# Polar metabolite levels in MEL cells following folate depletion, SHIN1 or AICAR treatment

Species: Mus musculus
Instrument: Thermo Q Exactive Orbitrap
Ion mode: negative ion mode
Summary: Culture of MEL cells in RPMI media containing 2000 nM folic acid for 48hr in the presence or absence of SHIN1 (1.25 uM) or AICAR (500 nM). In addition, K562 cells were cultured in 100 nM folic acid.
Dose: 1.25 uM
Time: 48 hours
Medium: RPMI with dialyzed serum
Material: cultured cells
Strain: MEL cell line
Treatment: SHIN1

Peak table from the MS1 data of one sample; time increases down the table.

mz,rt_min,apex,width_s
204.015,10.32,1.3e5,16
236.041,10.32,1.3e5,14
322.044,10.32,1.1e5,18
111.020,10.32,1.1e5,18
246.967,10.32,9.3e4,9
356.047,10.32,8.8e4,14
172.025,10.32,6.0e4,28
353.053,10.35,5.9e5,16
143.035,10.35,4.3e5,14
343.042,10.35,4.1e5,14
427.053,10.35,2.4e5,16
352.057,10.35,1.3e5,21
248.040,10.35,1.1e5,34
397.043,10.35,1.1e5,21
171.041,10.35,8.6e4,16
353.036,10.35,8.4e4,32
356.002,10.35,8.2e4,9
426.056,10.35,7.9e4,9
313.004,10.35,7.3e4,18
335.082,10.35,6.8e4,25
111.009,10.39,9.1e5,23
383.046,10.39,8.7e5,16
401.057,10.39,7.4e5,16
409.043,10.39,7.1e5,16
391.032,10.39,5.4e5,14
275.040,10.39,3.6e5,60
85.029,10.39,3.5e5,23
291.083,10.39,3.2e5,16
419.068,10.39,2.3e5,18
408.047,10.39,1.9e5,14
294.993,10.39,1.7e5,34
83.014,10.39,1.5e5,25
390.036,10.39,1.4e5,14
218.030,10.39,1.3e5,60
378.032,10.39,1.2e5,16
372.971,10.39,1.1e5,23
214.035,10.39,8.3e4,21
229.046,10.39,8.0e4,18
336.046,10.39,7.2e4,18
260.088,10.39,6.9e4,14
